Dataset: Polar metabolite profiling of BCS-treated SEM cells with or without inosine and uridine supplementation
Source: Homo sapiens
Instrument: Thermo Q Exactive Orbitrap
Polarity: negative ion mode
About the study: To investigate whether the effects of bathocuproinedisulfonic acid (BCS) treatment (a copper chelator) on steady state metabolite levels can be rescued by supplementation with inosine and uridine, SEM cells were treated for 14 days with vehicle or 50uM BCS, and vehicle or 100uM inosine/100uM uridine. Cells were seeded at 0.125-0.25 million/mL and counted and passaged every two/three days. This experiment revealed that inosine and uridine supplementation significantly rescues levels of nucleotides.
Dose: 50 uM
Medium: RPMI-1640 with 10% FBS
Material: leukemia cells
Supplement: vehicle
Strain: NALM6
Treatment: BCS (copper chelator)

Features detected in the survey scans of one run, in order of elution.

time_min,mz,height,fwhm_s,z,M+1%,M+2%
10.64,263.022,3.4e5,16,-,-,-
10.64,143.000,3.1e5,71,-,-,-
10.64,451.073,2.3e5,16,-,-,-
10.64,368.977,1.6e5,14,-,-,-
10.64,442.087,1.6e5,29,-,-,-
10.64,246.991,1.2e5,11,-,-,-
10.64,295.031,1.1e5,15,-,-,-
10.64,145.052,9.3e4,19,-,-,-
10.64,118.024,9.1e4,19,-,-,-
10.64,193.009,8.5e4,74,-,-,-
10.64,353.009,8.4e4,16,-,-,-
10.64,340.204,8.3e4,21,-,-,-
10.64,80.012,6.2e4,13,-,-,-
10.64,154.949,5.8e4,11,-,-,-
10.64,92.027,5.2e4,6,-,-,-
10.66,393.981,1.4e5,89,-,-,-
10.66,197.997,1.1e5,38,-,-,-
10.66,326.964,1.0e5,32,-,-,-
10.66,172.987,8.3e4,14,-,-,-
10.66,231.051,7.1e4,19,-,-,-
10.66,357.047,7.0e4,12,-,-,-
10.66,113.001,6.6e4,8,-,-,-
10.66,219.032,6.4e4,8,-,-,-
10.67,235.046,6.2e5,15,-,-,-
10.67,72.993,3.2e5,22,-,-,-
10.67,379.007,1.1e5,43,-,-,-
10.67,94.993,9.4e4,16,-,-,-
10.67,263.944,9.3e4,13,-,-,-
10.67,365.975,8.2e4,15,-,-,-
10.67,445.005,7.9e4,12,-,-,-
10.67,294.179,6.4e4,12,-,-,-
10.69,149.010,2.4e5,13,-,-,-
10.69,319.011,2.0e5,14,-,-,-
10.69,297.883,1.6e5,35,-,-,-
10.69,260.992,1.1e5,33,-,-,-
10.69,422.785,1.1e5,13,-,-,-
10.69,393.068,6.5e4,9,-,-,-
10.69,140.013,6.1e4,7,-,-,-
10.69,236.106,5.6e4,7,-,-,-
10.71,291.016,1.8e5,16,-,-,-
10.71,667.024,1.7e5,16,-,-,-
10.71,474.975,8.4e4,21,-,-,-
10.71,257.031,8.4e4,25,-,-,-
10.71,129.094,8.2e4,13,-,-,-
10.71,501.000,7.4e4,9,-,-,-
10.71,181.015,7.0e4,20,-,-,-
10.73,261.948,6.4e5,20,-,-,-
10.73,404.028,2.2e5,20,-,-,-
10.73,421.042,1.3e5,32,-,-,-
10.73,303.016,1.2e5,16,-,-,-
10.73,229.987,9.9e4,25,-,-,-
10.73,291.053,7.9e4,12,-,-,-
10.73,233.155,7.8e4,8,-,-,-
10.73,311.062,7.7e4,11,-,-,-
10.73,227.022,4.6e4,13,-,-,-
10.75,525.054,1.7e5,16,-,-,-
10.75,449.038,1.3e5,19,-,-,-
10.75,238.008,9.7e4,21,-,-,-
10.75,427.959,6.6e4,11,-,-,-
10.75,183.031,4.8e4,5,-,-,-
10.77,239.004,2.9e5,26,-,-,-
10.77,213.041,1.1e5,15,-,-,-
10.77,491.048,9.9e4,15,-,-,-
10.77,134.026,8.1e4,14,-,-,-
10.77,201.982,7.2e4,52,-,-,-
10.79,265.056,3.9e5,15,-,-,-
10.79,395.028,1.7e5,29,-,-,-
10.79,135.049,1.4e5,28,-,-,-
10.79,460.900,8.5e4,26,-,-,-
10.79,465.089,8.1e4,14,-,-,-
10.79,465.013,6.8e4,15,-,-,-
10.79,139.016,6.6e4,18,-,-,-
10.79,385.008,6.4e4,8,-,-,-
10.79,125.037,6.3e4,64,-,-,-
10.79,522.078,5.5e4,8,-,-,-
10.81,523.074,2.3e5,58,-,-,-
10.81,295.885,2.1e5,37,-,-,-
10.81,295.067,9.1e4,45,-,-,-
10.81,135.046,7.8e4,18,-,-,-
10.81,395.063,7.2e4,9,-,-,-
10.81,519.190,6.9e4,12,-,-,-
10.81,394.992,6.7e4,13,-,-,-
10.81,540.088,6.7e4,13,-,-,-
10.81,274.003,5.3e4,16,-,-,-
10.83,334.047,1.2e6,18,-,-,-
10.83,343.031,2.2e5,12,-,-,-
10.83,135.074,1.8e5,12,-,-,-
10.83,128.000,1.6e5,43,-,-,-
10.83,135.042,1.4e5,12,-,-,-
10.83,201.005,1.4e5,8,-,-,-
10.83,197.978,1.2e5,37,-,-,-
10.83,338.066,1.1e5,8,-,-,-
10.83,112.042,1.0e5,15,-,-,-
10.83,342.094,5.5e4,14,-,-,-
10.85,578.960,4.0e5,24,1,34,20
10.85,134.990,2.5e5,8,-,-,-
10.85,421.007,2.1e5,16,-,-,-
10.85,371.539,2.1e5,16,-,-,-
10.85,541.085,1.7e5,33,-,-,-
10.85,929.303,1.1e5,14,-,-,-
